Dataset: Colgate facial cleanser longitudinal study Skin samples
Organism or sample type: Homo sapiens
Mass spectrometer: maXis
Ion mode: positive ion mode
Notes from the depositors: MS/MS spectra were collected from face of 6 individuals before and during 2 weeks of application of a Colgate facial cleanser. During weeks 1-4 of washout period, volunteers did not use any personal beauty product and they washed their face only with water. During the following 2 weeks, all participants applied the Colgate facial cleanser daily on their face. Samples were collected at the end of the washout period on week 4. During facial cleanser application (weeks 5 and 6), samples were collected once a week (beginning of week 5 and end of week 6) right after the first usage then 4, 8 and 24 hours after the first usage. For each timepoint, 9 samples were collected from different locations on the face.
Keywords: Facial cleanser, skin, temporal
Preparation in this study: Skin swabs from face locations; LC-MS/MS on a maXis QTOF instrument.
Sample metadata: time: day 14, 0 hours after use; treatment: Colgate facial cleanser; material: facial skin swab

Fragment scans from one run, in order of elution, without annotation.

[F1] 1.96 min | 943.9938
mz,intensity
300.836,48
424.468,146
445.106,54
466.206,43
476.918,41
479.076,41
521.819,55
525.064,49
565.946,48
634.257,52
654.172,45
655.011,52
767.273,51
943.985,999

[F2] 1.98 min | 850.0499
mz,intensity
227.922,89
245.942,77
299.931,82
358.012,64
359.946,57
451.951,55
523.948,60
584.971,53
675.975,223
807.999,999
808.103,55
809.005,286
810.024,72
850.059,202

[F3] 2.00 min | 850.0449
mz,intensity
236.956,39
237.966,37
238.952,46
270.945,51
299.935,85
319.934,69
322.220,43
452.925,51
563.956,71
655.937,36
675.984,95
808.002,999
809.014,153
850.042,223

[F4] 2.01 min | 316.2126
mz,intensity
84.046,203
149.061,277
174.137,252
174.209,63
175.032,186
203.135,263
209.081,130
216.121,235
218.092,186
281.102,126
283.107,231
287.015,182
297.223,56
316.215,999

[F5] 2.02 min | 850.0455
mz,intensity
155.004,49
245.935,42
247.934,39
299.932,89
359.945,84
451.951,53
523.953,42
543.939,38
543.965,37
656.979,37
675.985,135
808.005,999
809.007,193
850.052,489

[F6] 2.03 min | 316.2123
mz,intensity
83.086,125
116.066,122
123.038,125
149.056,297
169.088,125
175.146,195
199.139,151
201.121,120
216.125,409
228.097,117
232.929,114
298.128,133
298.174,133
316.208,999

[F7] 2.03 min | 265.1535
mz,intensity
118.086,115
120.076,206
207.093,87
207.119,129
265.151,999

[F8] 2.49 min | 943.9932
mz,intensity
273.033,76
295.099,65
433.941,59
458.969,75
467.203,54
469.129,68
483.185,206
484.162,83
501.170,61
592.207,54
698.310,66
746.369,57
874.587,72
944.003,999

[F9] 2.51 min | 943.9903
mz,intensity
251.094,81
305.122,69
310.099,74
345.894,54
402.085,48
415.900,60
449.160,53
482.067,53
483.185,220
560.086,58
595.811,77
629.202,74
643.970,69
943.988,999

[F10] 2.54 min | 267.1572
mz,intensity
160.087,141
174.075,63
186.128,89
187.071,103
217.181,81
227.202,76
231.120,56
237.124,131
239.152,83
240.882,16
245.053,53
249.113,424
265.249,94
267.155,999

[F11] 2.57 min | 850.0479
mz,intensity
175.998,55
339.942,45
411.945,44
429.951,41
543.962,47
563.970,77
606.231,40
655.992,45
675.983,115
676.978,45
695.978,51
808.001,999
809.008,82
850.049,589

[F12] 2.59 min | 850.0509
mz,intensity
173.993,46
248.923,41
299.926,36
319.927,84
359.066,49
411.929,45
452.917,36
471.961,40
575.208,41
583.956,58
675.989,146
808.002,999
809.015,101
850.053,355

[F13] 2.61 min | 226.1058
mz,intensity
95.045,135
95.081,168
99.043,111
113.087,119
133.102,176
167.066,325
177.063,162
182.083,219
191.106,179
191.178,89
207.139,168
209.192,125
226.106,999

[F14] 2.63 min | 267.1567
mz,intensity
111.985,216
120.082,109
136.077,140
159.080,138
177.163,275
185.134,157
189.089,88
191.108,209
193.083,123
249.114,999
249.150,150
250.116,171
251.163,112
267.158,973

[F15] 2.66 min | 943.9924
mz,intensity
221.123,76
239.170,80
253.105,95
366.104,120
554.241,84
554.967,126
576.719,81
605.211,140
651.209,75
664.146,75
741.197,76
799.269,64
822.685,80
943.988,999

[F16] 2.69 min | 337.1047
mz,intensity
97.101,212
101.105,169
123.081,166
147.114,185
172.116,147
175.110,95
191.142,93
219.096,81
263.088,155
274.873,95
277.053,81
296.134,95
311.186,107
337.108,999

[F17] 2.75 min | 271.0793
mz,intensity
86.091,46
125.093,43
139.146,49
172.081,41
193.113,57
211.093,33
233.240,69
236.139,48
247.020,103
249.120,49
252.217,27
253.209,45
258.162,49
271.078,999

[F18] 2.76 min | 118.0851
mz,intensity
118.087,999

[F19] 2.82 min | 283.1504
mz,intensity
98.108,999
124.050,868
124.119,749
135.113,630
146.057,797
180.078,761
181.054,630
182.079,785
207.095,690
225.218,701
227.213,904
237.215,844
251.241,868
263.245,761

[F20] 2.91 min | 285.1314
mz,intensity
147.113,253
165.094,308
178.160,207
184.107,219
185.093,139
194.124,320
243.244,443
244.017,114
247.233,379
251.239,341
261.984,198
283.131,173
283.170,135
285.130,999

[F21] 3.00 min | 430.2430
mz,intensity
123.117,183
141.064,169
159.068,247
171.061,183
195.093,203
216.123,603
237.000,190
257.165,169
304.134,217
314.208,183
316.160,254
321.216,166
339.236,159
430.239,999

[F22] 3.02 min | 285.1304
mz,intensity
107.048,835
243.235,426
249.114,769
257.106,589
268.025,622
268.154,999
281.926,180
283.225,835

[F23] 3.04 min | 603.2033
mz,intensity
120.080,83
198.084,65
205.092,108
282.119,69
287.159,83
309.155,97
313.151,82
320.185,65
331.187,74
337.109,72
422.159,69
425.111,70
441.182,85
603.203,999

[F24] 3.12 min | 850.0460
mz,intensity
236.962,92
237.121,51
245.932,54
299.928,90
359.945,57
388.990,52
411.949,51
472.954,52
655.978,83
675.988,143
695.997,64
808.008,999
809.003,163
850.052,474

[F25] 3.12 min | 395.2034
mz,intensity
95.042,126
133.089,313
181.051,152
205.089,126
207.104,201
311.189,103
313.201,101
325.099,94
334.119,97
347.173,94
359.100,114
393.189,345
393.298,94
395.207,999

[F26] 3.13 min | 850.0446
mz,intensity
248.923,59
299.927,43
383.960,46
395.217,48
431.940,53
523.952,93
543.953,96
563.959,67
564.980,55
583.956,44
675.978,202
807.999,999
809.001,236
850.048,498

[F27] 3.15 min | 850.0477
mz,intensity
227.922,57
288.005,57
421.095,55
431.951,66
451.945,86
460.990,55
523.948,57
543.963,132
655.963,63
675.991,103
695.983,55
808.000,999
809.003,146
850.045,502

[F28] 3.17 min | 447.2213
mz,intensity
132.082,727
170.062,999
205.108,563
209.147,446
225.129,504
233.074,669
251.108,456
266.156,446
289.144,980
299.095,679
316.152,805
318.207,456
363.176,718
412.109,524

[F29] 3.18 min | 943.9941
mz,intensity
185.166,109
311.192,103
349.082,69
413.026,80
453.153,78
553.387,114
579.044,94
632.003,103
655.053,72
677.971,59
848.416,56
850.365,116
909.290,64
943.995,999

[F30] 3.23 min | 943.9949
mz,intensity
143.106,883
197.081,984
233.083,970
280.118,825
326.201,623
469.176,767
507.271,666
526.300,709
549.159,666
647.233,825
675.333,811
692.146,999
757.172,695
913.813,695

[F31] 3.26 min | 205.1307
mz,intensity
165.121,176
178.121,426
205.133,999

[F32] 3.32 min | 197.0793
mz,intensity
134.090,143
175.117,65
179.103,130
193.037,65
197.079,999

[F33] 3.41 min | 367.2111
mz,intensity
167.106,100
181.081,93
194.996,75
195.099,83
203.100,69
233.076,83
233.116,68
251.126,386
257.113,90
342.157,78
349.312,79
365.132,267
365.197,177
367.212,999

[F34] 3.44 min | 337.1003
mz,intensity
97.102,170
165.061,129
179.007,29
207.138,118
240.152,88
261.095,98
295.118,74
319.164,76
335.188,155
337.104,999

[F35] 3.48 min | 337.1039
mz,intensity
192.000,60
273.183,100
276.085,74
303.166,80
331.216,86
335.183,119
335.219,130
337.101,999

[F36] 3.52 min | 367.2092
mz,intensity
116.075,214
161.130,251
191.022,236
205.073,200
279.063,134
297.145,185
307.008,131
317.199,164
347.235,203
363.194,142
365.131,164
365.198,360
365.228,164
367.206,999

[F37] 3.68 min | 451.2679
mz,intensity
122.032,289
151.074,289
151.112,173
175.089,222
207.135,207
217.102,184
243.120,207
249.102,207
275.128,188
307.143,259
330.204,184
360.119,192
393.260,199
451.265,999

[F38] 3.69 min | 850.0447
mz,intensity
109.064,40
207.115,75
227.925,43
237.967,44
346.157,52
412.050,43
506.270,65
543.961,54
655.972,74
675.972,159
695.994,66
808.002,999
808.999,141
850.043,469

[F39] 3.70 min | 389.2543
mz,intensity
118.106,881
172.112,999
200.170,709
259.199,500
277.147,578
286.153,421
319.098,526
327.154,631
327.219,854
370.261,197
372.263,447
387.131,526
387.189,316
387.238,460

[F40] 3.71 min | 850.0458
mz,intensity
212.921,65
236.955,74
245.941,68
299.927,61
317.940,78
523.954,109
543.974,123
563.964,85
583.964,77
675.985,257
807.992,999
809.003,274
810.016,73
850.041,457

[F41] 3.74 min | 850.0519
mz,intensity
173.128,55
176.087,66
207.063,69
248.909,59
299.955,62
300.922,54
319.937,61
411.939,55
543.951,61
563.966,89
675.977,130
808.002,999
809.004,290
850.052,271

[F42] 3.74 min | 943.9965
mz,intensity
167.079,125
173.053,91
237.076,95
238.132,156
328.197,91
365.180,107
427.250,84
486.100,98
524.984,95
573.138,90
641.111,147
667.192,129
942.089,81
944.000,999

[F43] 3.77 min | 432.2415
mz,intensity
95.088,282
123.047,263
139.110,343
166.142,305
174.118,309
212.118,374
233.079,252
240.106,187
259.142,175
263.137,168
387.237,202
398.215,210
430.223,195
432.240,999

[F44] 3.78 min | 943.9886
mz,intensity
161.078,78
198.077,69
238.084,77
378.898,72
389.207,116
461.152,78
515.280,80
537.340,81
673.356,78
677.984,67
816.076,67
877.251,74
941.962,127
943.996,999

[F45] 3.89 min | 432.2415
mz,intensity
98.982,240
135.083,224
152.115,298
159.117,205
187.149,202
198.939,189
259.125,199
293.214,224
304.119,999
305.116,205
343.184,208
364.224,195
415.239,199
432.235,983

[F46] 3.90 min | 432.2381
mz,intensity
121.101,963
133.081,670
165.058,564
168.073,540
287.116,869
304.116,705
305.107,552
308.984,529
313.129,505
326.254,517
354.196,540
376.201,999
377.255,576
415.233,693

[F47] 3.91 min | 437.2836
mz,intensity
82.023,147
199.093,129
235.129,149
241.070,99
277.176,117
317.197,154
321.214,163
342.258,113
371.151,126
375.214,101
400.252,115
435.249,154
435.278,198
437.288,999

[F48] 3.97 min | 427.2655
mz,intensity
95.046,74
121.101,111
157.088,114
163.037,151
168.099,91
191.000,71
205.995,120
257.117,88
335.207,77
364.152,99
385.003,86
408.220,71
411.184,72
427.270,999

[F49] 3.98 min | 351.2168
mz,intensity
227.129,679
237.135,320
240.135,773
246.053,306
248.156,573
291.138,666
297.092,200
307.128,786
325.149,440
327.164,666
348.093,999
349.224,906

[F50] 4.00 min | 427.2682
mz,intensity
106.034,150
132.101,146
153.088,193
180.080,133
223.054,176
253.142,166
277.145,110
303.154,166
309.234,150
319.196,180
347.188,87
375.190,163
401.265,166
427.268,999

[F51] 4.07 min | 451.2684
mz,intensity
179.071,422
233.155,235
235.102,363
235.122,422
249.154,288
274.158,390
319.196,224
335.193,999
365.176,352
409.307,240
416.967,326
435.256,304
449.204,283
449.247,646

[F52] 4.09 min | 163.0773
mz,intensity
105.032,231
163.077,999

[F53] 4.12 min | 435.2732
mz,intensity
150.067,109
178.056,130
221.073,123
259.063,134
294.135,130
309.173,121
319.172,130
337.233,153
351.242,109
385.100,118
401.147,118
432.248,130
433.240,137
435.270,999

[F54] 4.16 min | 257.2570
mz,intensity
95.083,36
112.085,41
151.145,34
163.078,20
171.173,24
175.109,31
196.102,20
199.095,25
212.201,290
213.206,73
215.206,24
238.220,28
239.129,53
257.255,999

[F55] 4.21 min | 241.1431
mz,intensity
135.933,36
139.147,302
165.112,230
171.132,177
176.930,184
200.206,220
205.116,131
218.924,184
228.962,59
236.940,59
241.141,999

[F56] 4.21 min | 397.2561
mz,intensity
177.052,108
203.070,108
209.153,174
212.143,128
275.194,106
299.164,100
304.186,90
305.105,112
327.087,98
353.184,110
361.152,156
373.262,112
378.203,116
397.251,999

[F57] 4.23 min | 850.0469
mz,intensity
185.952,60
207.064,101
246.916,65
249.912,64
317.094,64
319.930,89
543.957,117
675.986,87
722.342,60
784.251,62
808.012,999
809.012,154
809.993,95
850.047,569

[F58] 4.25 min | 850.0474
mz,intensity
227.932,57
245.936,80
247.081,81
282.923,70
298.920,58
471.957,65
543.946,85
583.955,64
655.978,88
656.811,70
675.986,113
807.997,999
809.003,152
850.039,430

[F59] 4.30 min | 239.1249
mz,intensity
139.150,49
151.144,92
178.925,60
196.004,53
221.837,34
239.122,999

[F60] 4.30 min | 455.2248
mz,intensity
123.045,374
171.103,271
183.058,296
188.124,425
210.076,277
211.095,999
237.084,245
239.094,290
267.114,541
285.147,316
285.172,277
338.095,284
339.150,309
420.255,361

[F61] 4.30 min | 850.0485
mz,intensity
228.903,58
245.938,98
248.918,64
303.120,61
362.804,58
431.939,67
449.953,55
563.970,102
635.983,84
675.973,216
808.011,999
809.008,152
809.997,58
850.051,574

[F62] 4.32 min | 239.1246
mz,intensity
105.038,191
121.104,218
164.080,147
193.209,126
221.192,163
239.128,999

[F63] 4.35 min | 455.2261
mz,intensity
162.113,542
229.090,553
233.161,393
239.124,478
245.139,999
280.951,669
285.127,659
337.093,489
349.137,553
353.153,521
359.263,712
391.112,584
439.242,669
453.068,786

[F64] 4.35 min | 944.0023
mz,intensity
175.112,77
189.083,68
234.077,83
327.116,71
369.121,95
417.156,65
435.152,83
488.014,68
533.298,89
541.211,86
575.963,67
716.274,93
785.282,75
943.989,999

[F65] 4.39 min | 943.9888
mz,intensity
165.052,97
193.103,92
203.145,115
260.003,112
283.123,92
331.121,87
337.109,95
421.185,97
473.253,94
480.298,112
497.370,92
568.304,94
669.311,119
943.988,999

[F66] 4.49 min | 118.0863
mz,intensity
94.941,113
118.085,999

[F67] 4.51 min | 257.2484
mz,intensity
165.166,742
220.207,999
238.220,662

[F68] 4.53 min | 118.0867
mz,intensity
118.086,999
118.118,29

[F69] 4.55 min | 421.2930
mz,intensity
96.040,176
143.997,236
171.141,236
220.112,179
234.128,135
285.106,179
338.178,166
347.260,151
363.281,160
388.075,116
403.282,132
405.227,116
419.286,411
421.294,999

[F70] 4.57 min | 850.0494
mz,intensity
129.066,57
197.122,56
227.931,60
228.907,57
246.919,71
411.940,87
451.972,81
583.968,100
591.281,60
655.983,69
675.993,152
808.012,999
809.006,319
850.052,270

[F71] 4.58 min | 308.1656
mz,intensity
117.089,104
123.047,124
133.100,116
163.047,122
179.069,104
180.146,106
187.148,219
191.146,152
233.146,82
252.108,165
291.189,183
292.141,142
306.247,122
308.170,999

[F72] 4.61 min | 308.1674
mz,intensity
119.085,165
147.114,149
173.138,139
186.872,71
187.147,123
188.153,71
289.153,132
291.305,92
306.258,52
308.168,999

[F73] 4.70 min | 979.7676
mz,intensity
240.231,999
241.236,205
272.168,45
299.298,41
343.295,320
344.301,111
365.280,184
366.283,88
565.291,48
681.471,37
682.463,37
685.584,440
686.581,146
687.589,47

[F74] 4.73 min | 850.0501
mz,intensity
227.924,52
236.965,57
245.943,41
319.945,47
391.924,35
451.955,53
564.949,30
655.979,52
675.983,115
695.998,40
808.000,999
809.005,187
810.010,50
850.045,368

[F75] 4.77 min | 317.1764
mz,intensity
83.084,85
149.056,55
151.062,117
221.118,326
263.059,66
277.187,85
299.163,999
299.363,21
300.158,130
301.158,28

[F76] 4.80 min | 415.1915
mz,intensity
171.118,139
211.133,146
229.146,125
247.169,99
314.305,116
315.122,163
333.141,480
334.144,94
351.151,320
355.253,107
369.161,999
370.164,94
374.158,143
380.251,121

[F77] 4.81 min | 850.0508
mz,intensity
227.925,36
237.960,52
250.915,28
299.929,35
319.939,39
359.947,47
543.959,55
561.986,27
563.978,48
675.973,99
693.983,30
808.000,999
808.997,205
850.046,640

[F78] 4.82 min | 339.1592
mz,intensity
104.065,165
126.133,116
142.096,155
240.231,113
273.028,142
297.147,124
298.111,118
305.214,152
315.119,106
319.120,131
337.103,155
337.153,106
337.204,155
339.158,999

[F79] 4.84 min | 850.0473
mz,intensity
227.923,46
245.941,40
277.966,28
348.969,28
451.951,35
471.963,27
543.960,47
563.972,56
675.977,179
676.963,34
808.004,999
809.010,157
809.995,69
850.047,498

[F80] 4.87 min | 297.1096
mz,intensity
83.084,217
107.084,221
121.102,253
177.163,237
185.919,221
196.221,209
197.132,197
243.176,174
257.250,182
258.246,308
259.200,174
279.220,513
295.197,190
297.111,999

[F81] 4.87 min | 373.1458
mz,intensity
98.103,142
136.922,130
172.947,405
183.139,136
291.099,210
309.109,127
311.186,133
327.116,999
335.263,109
339.140,112
345.137,281
351.143,201
363.132,222
371.262,260

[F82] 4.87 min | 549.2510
mz,intensity
133.085,92
191.068,82
258.023,76
261.106,84
272.274,94
275.133,70
297.110,999
299.100,139
309.159,98
324.941,116
333.235,78
373.226,84
375.173,79
429.172,78

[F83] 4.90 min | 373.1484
mz,intensity
136.923,179
154.933,340
190.958,213
191.180,176
299.258,176
310.101,167
327.114,999
328.116,241
338.277,155
345.125,621
347.109,260
350.123,309
363.156,204
368.138,241

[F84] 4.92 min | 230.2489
mz,intensity
165.130,662
171.099,999

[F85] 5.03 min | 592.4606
mz,intensity
127.073,60
165.086,54
193.121,55
250.254,84
263.142,73
278.252,67
280.264,521
281.262,86
298.272,269
299.273,100
316.282,999
317.288,206
351.144,83
531.344,52

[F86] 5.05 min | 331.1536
mz,intensity
148.987,999
149.996,143
193.152,57
214.059,175
225.119,39
272.218,84
272.936,62
311.227,89
329.205,162
331.158,760

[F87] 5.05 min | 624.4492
mz,intensity
148.988,79
197.189,47
214.207,28
250.256,31
280.265,221
281.267,42
298.272,110
316.285,999
317.290,128
318.288,35
331.153,281
477.992,29
621.422,25
622.029,277

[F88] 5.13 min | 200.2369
mz,intensity
173.115,253
200.239,999

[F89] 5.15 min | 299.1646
mz,intensity
209.191,77
213.056,76
220.183,64
237.142,74
240.236,88
250.257,76
257.256,140
258.250,71
279.224,129
280.250,115
297.177,129
297.203,62
299.168,999

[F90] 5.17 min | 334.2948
mz,intensity
79.052,303
109.098,232
137.130,169
167.107,207
237.223,152
261.185,240
287.182,156
287.213,51
298.271,219
310.234,228
316.280,544
317.278,181
334.298,999

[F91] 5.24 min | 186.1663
mz,intensity
114.095,69
128.107,999
129.109,347
140.106,113
142.130,214
143.122,329
155.123,80
156.125,126
156.138,128
169.140,155
170.153,387
182.158,133
184.167,119
186.167,625
